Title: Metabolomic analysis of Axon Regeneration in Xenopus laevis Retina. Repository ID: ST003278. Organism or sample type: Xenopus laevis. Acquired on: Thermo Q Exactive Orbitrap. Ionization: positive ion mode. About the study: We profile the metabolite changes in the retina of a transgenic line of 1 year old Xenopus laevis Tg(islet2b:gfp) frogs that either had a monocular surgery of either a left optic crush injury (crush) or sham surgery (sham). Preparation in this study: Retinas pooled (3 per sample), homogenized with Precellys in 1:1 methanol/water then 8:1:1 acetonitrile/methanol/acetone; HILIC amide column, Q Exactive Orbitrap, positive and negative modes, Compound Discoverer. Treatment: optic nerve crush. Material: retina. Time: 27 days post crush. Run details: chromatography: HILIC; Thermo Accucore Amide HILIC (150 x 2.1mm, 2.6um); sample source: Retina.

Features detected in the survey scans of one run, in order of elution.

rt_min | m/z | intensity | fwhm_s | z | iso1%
6.33 | 105.042 | 4.1e5 | 9 | - | -
6.33 | 74.097 | 1.9e5 | 3 | - | -
6.33 | 132.077 | 1.8e5 | 4 | - | -
6.38 | 104.107 | 8.6e5 | 5 | 1 | 0
6.38 | 74.097 | 2.2e5 | 5 | 1 | 6
6.40 | 105.042 | 4.3e5 | 3 | 1 | 6
6.43 | 203.223 | 1.6e5 | 9 | - | -
6.50 | 162.112 | 1.3e5 | 4 | - | -
6.57 | 113.107 | 3.5e5 | 3 | 1 | 8
6.59 | 113.107 | 4.5e5 | 3 | 1 | 7
6.59 | 86.097 | 1.7e5 | 4 | 1 | 4
6.59 | 162.112 | 1.5e5 | 4 | 1 | 8
6.59 | 102.092 | 1.4e5 | 4 | 1 | 6
6.62 | 104.107 | 5.2e5 | 7 | 1 | 2
6.66 | 104.107 | 3.0e5 | 6 | 1 | 4
6.73 | 74.097 | 5.0e5 | 3 | 1 | 4
6.75 | 105.042 | 7.4e5 | 3 | 1 | 4
6.75 | 162.112 | 1.5e5 | 3 | 1 | 7
6.89 | 105.042 | 5.1e5 | 7 | - | -
6.89 | 113.107 | 3.5e5 | 3 | 1 | 7
6.89 | 74.097 | 3.1e5 | 3 | 1 | 4
6.90 | 105.042 | 2.5e5 | 4 | - | -
7.06 | 113.107 | 6.2e5 | 4 | 1 | 7
7.13 | 104.107 | 3.1e5 | 5 | - | -
7.29 | 113.107 | 6.0e5 | 7 | 1 | 6
7.32 | 113.107 | 5.1e5 | 8 | 1 | 8
7.32 | 102.092 | 1.9e5 | 7 | - | -
7.32 | 86.097 | 1.7e5 | 5 | - | -
7.32 | 79.990 | 1.4e5 | 4 | - | -
7.44 | 104.107 | 1.1e6 | 5 | 1 | 5
7.44 | 74.097 | 3.2e5 | 7 | 1 | 4
7.46 | 113.107 | 8.7e5 | 4 | 1 | 7
7.46 | 105.042 | 3.8e5 | 7 | 1 | 5
7.46 | 74.097 | 2.7e5 | 5 | 1 | 5
7.46 | 273.166 | 1.7e5 | 4 | 1 | 13
7.46 | 111.092 | 1.5e5 | 3 | 1 | 7
7.46 | 284.330 | 1.4e5 | 4 | 1 | 22
7.53 | 102.092 | 6.5e5 | 4 | 1 | 6
7.53 | 86.097 | 5.2e5 | 4 | 1 | 5
7.53 | 111.092 | 3.9e5 | 4 | 1 | 6
7.53 | 105.110 | 2.7e5 | 4 | 1 | 5
7.53 | 273.166 | 2.4e5 | 4 | 1 | 11
7.53 | 284.330 | 2.2e5 | 4 | 1 | 18
7.53 | 97.076 | 2.1e5 | 4 | - | -
7.53 | 166.133 | 1.7e5 | 4 | 1 | 9
7.53 | 168.113 | 1.3e5 | 4 | - | -
7.53 | 217.104 | 1.3e5 | 4 | 1 | 9
7.53 | 168.149 | 1.3e5 | 4 | 1 | 10
7.62 | 113.107 | 3.3e5 | 4 | - | -
7.67 | 86.097 | 1.3e5 | 5 | 1 | 6
7.69 | 113.107 | 3.0e5 | 9 | - | -
7.72 | 104.107 | 1.0e6 | 4 | - | -
7.78 | 168.149 | 2.7e5 | 7 | - | -
7.78 | 273.166 | 1.6e5 | 7 | 1 | 11
7.81 | 113.107 | 7.2e5 | 6 | - | -
7.81 | 102.092 | 2.9e5 | 4 | 1 | 6
7.81 | 86.097 | 2.2e5 | 4 | 1 | 6
7.81 | 111.092 | 1.5e5 | 6 | 1 | 6
7.81 | 83.061 | 1.4e5 | 4 | - | -
7.90 | 104.107 | 2.6e5 | 5 | 1 | 8
7.95 | 104.107 | 7.6e5 | 3 | - | -
7.97 | 102.092 | 4.3e5 | 3 | 1 | 4
7.97 | 86.097 | 3.4e5 | 3 | - | -
7.97 | 111.092 | 2.7e5 | 3 | 1 | 5
7.97 | 83.061 | 2.4e5 | 3 | 1 | 5
7.97 | 79.990 | 1.7e5 | 3 | - | -
7.97 | 105.111 | 1.7e5 | 3 | 1 | 4
7.97 | 102.128 | 1.6e5 | 4 | 1 | 6
7.97 | 273.166 | 1.6e5 | 4 | 1 | 14
7.97 | 97.076 | 1.5e5 | 3 | - | -
8.04 | 113.107 | 2.6e5 | 4 | - | -
8.04 | 74.097 | 2.5e5 | 3 | - | -
8.06 | 104.107 | 7.2e5 | 3 | - | -
8.07 | 111.092 | 3.9e5 | 4 | 1 | 7
8.07 | 168.149 | 3.7e5 | 4 | 1 | 10
8.07 | 83.061 | 2.6e5 | 3 | - | -
8.07 | 273.166 | 2.4e5 | 4 | 1 | 16
8.07 | 79.990 | 2.1e5 | 3 | - | -
8.07 | 105.111 | 2.1e5 | 4 | 1 | 5
8.07 | 102.128 | 2.0e5 | 3 | 1 | 7
8.07 | 168.113 | 1.8e5 | 4 | 1 | 9
8.07 | 337.145 | 1.8e5 | 3 | 1 | 20
8.07 | 97.076 | 1.8e5 | 3 | 1 | 6
8.07 | 284.330 | 1.7e5 | 4 | 1 | 20
8.07 | 217.104 | 1.3e5 | 4 | - | -
8.21 | 86.097 | 2.8e5 | 3 | 1 | 5
8.21 | 83.061 | 2.6e5 | 3 | - | -
8.21 | 79.990 | 1.9e5 | 3 | - | -
8.21 | 105.111 | 1.7e5 | 3 | 1 | 3
8.21 | 97.076 | 1.5e5 | 3 | - | -
8.21 | 102.128 | 1.4e5 | 3 | 1 | 5
8.23 | 113.107 | 1.0e6 | 5 | 1 | 7
8.23 | 168.149 | 2.7e5 | 4 | 1 | 9
8.23 | 111.092 | 2.3e5 | 4 | 1 | 6
8.23 | 273.166 | 2.1e5 | 4 | 1 | 14
8.23 | 284.330 | 1.3e5 | 4 | 1 | 20
8.23 | 168.113 | 1.3e5 | 4 | 1 | 9
8.33 | 102.092 | 2.6e5 | 4 | - | -
8.33 | 86.097 | 1.7e5 | 3 | - | -
8.37 | 104.107 | 4.8e5 | 5 | - | -
8.37 | 105.042 | 2.6e5 | 4 | - | -
8.42 | 102.092 | 3.0e5 | 4 | 1 | 5
8.42 | 86.097 | 2.0e5 | 4 | 1 | 5
8.46 | 104.107 | 4.7e5 | 6 | - | -
8.49 | 113.107 | 3.6e5 | 6 | 1 | 1
8.56 | 102.092 | 7.4e5 | 4 | 1 | 5
8.56 | 83.061 | 4.2e5 | 4 | 1 | 5
8.56 | 79.990 | 3.2e5 | 4 | - | -
8.56 | 111.092 | 3.2e5 | 4 | 1 | 6
8.56 | 102.128 | 2.3e5 | 4 | 1 | 6
8.56 | 105.111 | 2.2e5 | 4 | - | -
8.56 | 97.076 | 2.1e5 | 4 | - | -
8.56 | 273.166 | 1.7e5 | 4 | 1 | 15
8.56 | 284.330 | 1.5e5 | 4 | 1 | 17
8.60 | 104.107 | 2.8e5 | 8 | - | -
8.61 | 113.107 | 4.5e5 | 3 | - | -
8.63 | 102.092 | 2.3e5 | 4 | 1 | 6
8.63 | 83.061 | 1.7e5 | 4 | - | -
8.63 | 86.097 | 1.4e5 | 4 | - | -
8.74 | 113.107 | 9.1e5 | 3 | 1 | 7
8.74 | 102.092 | 4.4e5 | 3 | 1 | 4
8.74 | 86.097 | 3.2e5 | 3 | 1 | 5
8.74 | 79.990 | 2.6e5 | 4 | 1 | 2
8.74 | 111.092 | 2.4e5 | 4 | 1 | 7
8.74 | 97.076 | 1.5e5 | 4 | 1 | 4
8.74 | 102.128 | 1.3e5 | 4 | 1 | 7
8.79 | 105.043 | 1.1e6 | 5 | - | -
8.81 | 113.107 | 3.2e5 | 7 | - | -
8.81 | 74.097 | 2.5e5 | 4 | - | -
8.84 | 113.107 | 5.3e5 | 6 | 1 | 0
8.89 | 113.107 | 5.6e5 | 4 | 1 | 0
8.89 | 105.042 | 5.0e5 | 4 | 1 | 4
8.96 | 113.107 | 2.4e5 | 3 | - | -
8.98 | 105.042 | 2.9e5 | 4 | - | -
9.03 | 104.107 | 8.8e5 | 6 | - | -
9.03 | 105.042 | 4.5e5 | 5 | - | -
9.08 | 74.097 | 1.1e6 | 4 | 1 | 4
9.08 | 102.092 | 7.7e5 | 3 | 1 | 5
9.08 | 111.092 | 3.2e5 | 4 | 1 | 6
9.08 | 83.061 | 2.6e5 | 4 | - | -
9.08 | 273.166 | 2.2e5 | 4 | 1 | 14
9.08 | 79.990 | 2.1e5 | 4 | - | -
9.08 | 284.330 | 1.7e5 | 4 | 1 | 19
9.08 | 97.076 | 1.5e5 | 4 | - | -
9.08 | 168.113 | 1.5e5 | 4 | - | -
9.08 | 255.156 | 1.4e5 | 4 | 1 | 11
9.08 | 102.128 | 1.3e5 | 5 | - | -
9.15 | 102.092 | 4.0e5 | 3 | 1 | 5
9.15 | 79.990 | 1.4e5 | 3 | - | -
9.17 | 111.092 | 1.3e5 | 3 | - | -
9.24 | 102.092 | 2.8e5 | 4 | - | -
9.24 | 83.061 | 1.3e5 | 4 | - | -
9.29 | 105.043 | 7.7e5 | 6 | - | -
9.31 | 104.107 | 8.6e5 | 8 | - | -
9.33 | 208.039 | 1.9e5 | 6 | 1 | 8
9.36 | 74.097 | 5.8e5 | 4 | 1 | 4
9.36 | 102.092 | 3.8e5 | 4 | 1 | 5
9.36 | 83.061 | 2.1e5 | 4 | - | -
9.36 | 86.097 | 2.0e5 | 4 | 1 | 6
9.36 | 79.990 | 1.5e5 | 4 | 1 | 3
9.40 | 105.042 | 1.8e5 | 5 | - | -
9.56 | 74.097 | 2.0e5 | 6 | 1 | 5
9.63 | 113.107 | 3.2e5 | 8 | - | -
9.68 | 105.042 | 5.0e5 | 4 | 1 | 5
9.68 | 74.097 | 2.2e5 | 3 | 1 | 4
9.70 | 105.042 | 6.3e5 | 7 | 1 | 4
9.70 | 113.107 | 4.8e5 | 8 | 1 | 6
9.70 | 102.092 | 2.8e5 | 4 | 1 | 5
9.70 | 208.039 | 1.7e5 | 14 | - | -
9.70 | 86.097 | 1.5e5 | 4 | 1 | 5
9.77 | 104.107 | 5.9e5 | 4 | 1 | 0
9.77 | 208.039 | 1.9e5 | 4 | 1 | 8
9.87 | 273.166 | 1.6e5 | 4 | 1 | 12
9.87 | 208.039 | 1.5e5 | 5 | - | -
9.92 | 105.043 | 1.9e5 | 4 | - | -
9.97 | 273.166 | 1.6e5 | 5 | 1 | 15
9.97 | 208.039 | 1.5e5 | 6 | 1 | 8
9.99 | 102.092 | 1.4e5 | 4 | 1 | 6
10.10 | 104.107 | 5.6e5 | 6 | - | -
10.10 | 105.042 | 3.8e5 | 4 | 1 | 4
10.10 | 113.107 | 1.7e5 | 7 | 1 | 7
10.10 | 102.092 | 1.5e5 | 4 | 1 | 6
10.13 | 113.107 | 1.6e5 | 3 | 1 | 7
10.24 | 104.107 | 8.3e5 | 4 | 1 | 5
10.24 | 102.092 | 2.2e5 | 4 | 1 | 5
10.24 | 74.097 | 2.2e5 | 4 | 1 | 4
10.39 | 104.107 | 2.3e5 | 6 | - | -
10.39 | 105.042 | 1.7e5 | 5 | - | -
10.41 | 102.092 | 6.2e5 | 4 | - | -
10.41 | 208.039 | 2.4e5 | 4 | 1 | 7
10.41 | 111.092 | 1.9e5 | 4 | - | -
10.41 | 102.128 | 1.7e5 | 4 | - | -
10.41 | 105.111 | 1.6e5 | 4 | - | -
10.66 | 74.097 | 4.7e5 | 3 | 1 | 4
10.66 | 102.092 | 4.1e5 | 4 | 1 | 5
10.66 | 208.039 | 3.6e5 | 3 | - | -
10.66 | 273.166 | 2.0e5 | 4 | - | -
10.66 | 86.097 | 1.9e5 | 4 | - | -
10.66 | 83.061 | 1.8e5 | 3 | - | -
10.66 | 111.092 | 1.7e5 | 4 | - | -
10.66 | 284.330 | 1.4e5 | 4 | - | -
10.76 | 102.092 | 9.6e5 | 4 | - | -
10.76 | 83.061 | 5.3e5 | 4 | - | -
10.76 | 86.097 | 4.3e5 | 4 | - | -
10.76 | 208.039 | 3.3e5 | 3 | - | -
10.76 | 111.092 | 3.0e5 | 4 | - | -
10.76 | 79.990 | 2.6e5 | 4 | - | -
10.76 | 273.167 | 2.4e5 | 4 | 1 | 12
10.76 | 105.111 | 2.2e5 | 4 | - | -
10.76 | 102.128 | 2.1e5 | 4 | - | -
10.76 | 284.330 | 1.7e5 | 4 | - | -
10.76 | 313.198 | 1.5e5 | 4 | 1 | 16
10.76 | 167.012 | 1.5e5 | 4 | - | -
10.76 | 255.156 | 1.3e5 | 4 | - | -
10.97 | 102.092 | 3.3e5 | 4 | 1 | 5
10.97 | 83.061 | 1.5e5 | 4 | - | -
10.97 | 208.039 | 1.3e5 | 4 | - | -
11.00 | 104.107 | 2.8e5 | 3 | - | -
11.20 | 208.039 | 1.8e5 | 3 | 1 | 7
11.20 | 74.097 | 1.7e5 | 4 | - | -
11.27 | 105.042 | 9.4e5 | 3 | 1 | 3
11.27 | 102.092 | 4.2e5 | 3 | - | -
11.27 | 86.097 | 2.0e5 | 3 | - | -
11.37 | 113.107 | 4.6e5 | 4 | 1 | 7
11.37 | 74.097 | 3.4e5 | 4 | 1 | 4
11.37 | 86.097 | 1.4e5 | 4 | - | -
11.37 | 208.039 | 1.3e5 | 4 | - | -
11.53 | 104.107 | 4.3e5 | 4 | - | -
11.58 | 113.107 | 2.1e5 | 8 | 1 | 10
11.61 | 86.097 | 1.3e5 | 5 | 1 | 6
11.65 | 105.042 | 1.5e5 | 6 | - | -
11.74 | 83.061 | 3.5e5 | 4 | 1 | 4
11.74 | 86.097 | 2.5e5 | 4 | 1 | 6
11.74 | 111.092 | 1.7e5 | 4 | 1 | 7
11.74 | 79.990 | 1.6e5 | 4 | - | -
11.74 | 273.166 | 1.6e5 | 4 | 1 | 13
11.81 | 74.097 | 1.2e6 | 5 | 1 | 4
11.81 | 83.061 | 1.9e5 | 3 | - | -
11.81 | 111.092 | 1.6e5 | 3 | 1 | 6
11.81 | 105.111 | 1.4e5 | 3 | - | -
11.82 | 74.097 | 6.4e5 | 4 | 1 | 8
11.82 | 273.166 | 1.3e5 | 5 | 1 | 12
11.95 | 86.097 | 4.0e5 | 4 | - | -
11.98 | 83.061 | 5.9e5 | 4 | 1 | 11
11.98 | 79.990 | 1.9e5 | 3 | - | -
12.02 | 111.092 | 7.3e5 | 4 | 1 | 6
12.02 | 273.167 | 7.1e5 | 5 | 1 | 12
12.02 | 102.128 | 6.1e5 | 4 | 1 | 6
12.02 | 95.061 | 5.2e5 | 4 | - | -
12.02 | 97.076 | 4.8e5 | 4 | 1 | 5
12.02 | 88.113 | 4.6e5 | 4 | - | -
12.02 | 208.039 | 3.9e5 | 4 | 1 | 8
12.02 | 75.100 | 3.6e5 | 4 | - | -
12.02 | 217.104 | 3.4e5 | 4 | - | -
12.02 | 313.198 | 3.4e5 | 4 | - | -
12.02 | 125.107 | 2.5e5 | 5 | 1 | 9
12.02 | 74.072 | 2.2e5 | 4 | - | -
12.02 | 81.045 | 2.1e5 | 4 | - | -
12.02 | 167.013 | 1.9e5 | 4 | - | -
12.02 | 100.112 | 1.8e5 | 4 | - | -
12.02 | 146.117 | 1.7e5 | 5 | 1 | 9
12.02 | 196.206 | 1.7e5 | 8 | - | -
12.02 | 331.208 | 1.5e5 | 5 | 1 | 19
12.02 | 130.159 | 1.5e5 | 4 | 1 | 10
12.02 | 85.076 | 1.3e5 | 5 | - | -
12.02 | 90.092 | 1.3e5 | 4 | - | -
12.03 | 332.330 | 2.6e5 | 7 | - | -
12.03 | 256.299 | 1.9e5 | 8 | 1 | 25
12.03 | 304.299 | 1.8e5 | 8 | 1 | 22
12.03 | 282.315 | 1.7e5 | 8 | 1 | 22
12.03 | 263.088 | 1.7e5 | 7 | 1 | 19
12.03 | 182.190 | 1.6e5 | 8 | 1 | 14
12.05 | 144.982 | 8.7e5 | 4 | 1 | 4
12.05 | 74.097 | 3.3e5 | 4 | - | -
12.09 | 83.061 | 4.5e5 | 3 | - | -
12.09 | 105.111 | 2.8e5 | 3 | - | -
12.09 | 102.128 | 2.5e5 | 3 | - | -
12.09 | 88.112 | 2.1e5 | 3 | - | -
12.09 | 79.990 | 2.1e5 | 3 | - | -
12.10 | 102.091 | 1.2e6 | 4 | 1 | 7
12.10 | 279.093 | 8.1e5 | 7 | 1 | 19
12.10 | 352.182 | 4.0e5 | 7 | 1 | 23
12.10 | 324.150 | 3.1e5 | 7 | 1 | 21
12.10 | 255.156 | 2.7e5 | 3 | 1 | 13
12.10 | 215.125 | 2.6e5 | 3 | 1 | 9
12.10 | 337.145 | 2.6e5 | 3 | 1 | 21
12.10 | 298.310 | 2.3e5 | 7 | 1 | 21
12.10 | 308.242 | 1.7e5 | 8 | 1 | 14
12.10 | 250.201 | 1.7e5 | 3 | 1 | 12
12.10 | 203.175 | 1.7e5 | 7 | 1 | 10
12.10 | 353.144 | 1.6e5 | 7 | - | -
12.10 | 168.113 | 1.4e5 | 3 | - | -
12.10 | 222.169 | 1.3e5 | 3 | 1 | 10
12.17 | 83.061 | 8.7e5 | 4 | 1 | 4
12.17 | 279.093 | 5.5e5 | 4 | 1 | 20
12.17 | 105.111 | 4.6e5 | 4 | 1 | 4
12.17 | 273.167 | 4.4e5 | 4 | 1 | 16
12.17 | 102.128 | 4.0e5 | 4 | 1 | 5
12.17 | 144.982 | 3.4e5 | 4 | - | -
12.17 | 88.112 | 3.3e5 | 4 | - | -
12.17 | 111.092 | 3.1e5 | 4 | 1 | 7
12.17 | 352.182 | 3.0e5 | 4 | 1 | 23
12.17 | 324.150 | 2.5e5 | 4 | - | -
12.17 | 332.330 | 2.4e5 | 4 | 1 | 20
12.17 | 97.076 | 2.1e5 | 4 | - | -
12.17 | 75.100 | 2.0e5 | 4 | - | -
12.17 | 313.198 | 1.9e5 | 4 | 1 | 17
12.17 | 337.146 | 1.8e5 | 4 | 1 | 25
12.17 | 298.310 | 1.8e5 | 4 | 1 | 22
12.17 | 217.104 | 1.7e5 | 4 | - | -
12.17 | 215.125 | 1.7e5 | 4 | - | -
12.17 | 146.980 | 1.7e5 | 4 | - | -
12.17 | 256.299 | 1.6e5 | 4 | 1 | 21
12.17 | 304.299 | 1.5e5 | 4 | 1 | 21
12.17 | 208.039 | 1.5e5 | 4 | - | -
12.17 | 282.315 | 1.5e5 | 4 | 1 | 15
12.17 | 255.156 | 1.4e5 | 4 | - | -
12.17 | 125.107 | 1.4e5 | 4 | - | -
12.17 | 95.061 | 1.4e5 | 4 | - | -
12.17 | 103.095 | 1.3e5 | 4 | - | -
12.17 | 353.144 | 1.3e5 | 4 | 1 | 24
12.24 | 113.107 | 4.5e5 | 3 | 1 | 13
12.26 | 352.182 | 3.6e5 | 4 | 1 | 25
12.26 | 324.150 | 2.6e5 | 4 | 1 | 18
12.26 | 203.175 | 1.3e5 | 5 | 1 | 13
12.28 | 74.097 | 8.9e5 | 5 | - | -
12.28 | 105.042 | 7.2e5 | 4 | 1 | 4
12.28 | 279.093 | 7.1e5 | 4 | 1 | 19
12.28 | 273.166 | 3.7e5 | 3 | 1 | 12
12.28 | 332.330 | 3.4e5 | 5 | 1 | 23
12.28 | 298.310 | 2.8e5 | 5 | 1 | 20
12.28 | 282.315 | 2.3e5 | 5 | 1 | 19
12.28 | 304.299 | 2.2e5 | 5 | 1 | 23
12.28 | 256.299 | 2.0e5 | 5 | 1 | 18
12.28 | 263.088 | 1.9e5 | 5 | 1 | 18
12.28 | 83.061 | 1.7e5 | 4 | 1 | 4
12.28 | 313.198 | 1.6e5 | 4 | 1 | 17
12.28 | 111.092 | 1.6e5 | 4 | 1 | 8
12.28 | 217.104 | 1.6e5 | 3 | - | -
12.28 | 353.144 | 1.5e5 | 5 | 1 | 25
12.28 | 146.117 | 1.4e5 | 5 | 1 | 6
12.28 | 337.145 | 1.3e5 | 4 | 1 | 19
12.28 | 208.039 | 1.3e5 | 3 | - | -
12.33 | 146.980 | 3.7e5 | 4 | 1 | 4
12.42 | 113.107 | 1.2e6 | 3 | 1 | 5
12.42 | 102.092 | 9.5e5 | 5 | 1 | 5
12.42 | 279.093 | 8.0e5 | 4 | 1 | 20
12.42 | 105.043 | 6.7e5 | 4 | 1 | 5
12.42 | 86.097 | 6.7e5 | 5 | 1 | 5
12.42 | 352.182 | 5.2e5 | 4 | 1 | 23
12.42 | 273.167 | 4.7e5 | 3 | 1 | 12
12.42 | 324.150 | 3.4e5 | 4 | 1 | 22
12.42 | 144.982 | 3.4e5 | 3 | 1 | 5
12.42 | 332.330 | 2.8e5 | 4 | 1 | 26
12.42 | 102.128 | 2.7e5 | 4 | 1 | 6
12.42 | 298.310 | 2.5e5 | 4 | 1 | 21
12.42 | 111.092 | 2.2e5 | 3 | - | -
12.42 | 282.315 | 2.1e5 | 4 | 1 | 16
12.42 | 215.125 | 2.0e5 | 3 | 1 | 10
12.42 | 304.299 | 2.0e5 | 4 | 1 | 19
12.42 | 256.299 | 1.9e5 | 4 | 1 | 14
12.42 | 217.104 | 1.9e5 | 3 | 1 | 12
12.42 | 313.198 | 1.8e5 | 3 | 1 | 16
12.42 | 88.112 | 1.7e5 | 5 | 1 | 5
12.42 | 263.088 | 1.6e5 | 4 | 1 | 19
12.42 | 203.175 | 1.6e5 | 5 | 1 | 11
12.42 | 255.156 | 1.6e5 | 3 | - | -
12.42 | 337.146 | 1.6e5 | 3 | 1 | 20
12.42 | 250.201 | 1.5e5 | 4 | 1 | 15
12.42 | 353.144 | 1.4e5 | 4 | 1 | 29
12.42 | 146.117 | 1.4e5 | 4 | - | -
12.42 | 125.107 | 1.3e5 | 3 | 1 | 7
12.42 | 208.039 | 1.3e5 | 4 | - | -
12.45 | 83.061 | 3.6e5 | 4 | 1 | 6
12.50 | 104.107 | 7.1e5 | 8 | 1 | 5
12.50 | 74.097 | 3.8e5 | 8 | - | -
12.52 | 279.093 | 3.0e5 | 4 | 1 | 19
12.52 | 352.182 | 2.3e5 | 4 | 1 | 22
12.52 | 102.092 | 2.2e5 | 4 | - | -
12.52 | 273.166 | 1.5e5 | 4 | - | -
12.52 | 324.150 | 1.3e5 | 4 | 1 | 21
12.59 | 298.310 | 4.6e5 | 4 | - | -
12.64 | 144.982 | 4.2e5 | 7 | 1 | 5
12.64 | 256.299 | 4.1e5 | 3 | 1 | 16
12.64 | 263.088 | 4.0e5 | 3 | 1 | 20
12.64 | 146.117 | 2.5e5 | 3 | 1 | 8
12.64 | 208.039 | 2.0e5 | 3 | - | -
12.64 | 331.208 | 1.8e5 | 3 | 1 | 14
12.64 | 360.361 | 1.8e5 | 3 | 1 | 25
12.64 | 308.242 | 1.8e5 | 3 | 1 | 12
12.64 | 196.205 | 1.8e5 | 3 | 1 | 14
12.64 | 261.130 | 1.6e5 | 3 | 1 | 10
12.64 | 182.190 | 1.6e5 | 3 | - | -
12.64 | 167.154 | 1.5e5 | 3 | - | -
12.64 | 130.159 | 1.5e5 | 3 | - | -
12.64 | 118.123 | 1.5e5 | 3 | - | -
12.64 | 155.144 | 1.3e5 | 3 | - | -
12.64 | 305.156 | 1.3e5 | 3 | - | -
12.64 | 132.102 | 1.3e5 | 3 | - | -
12.66 | 352.181 | 9.7e5 | 4 | 1 | 23
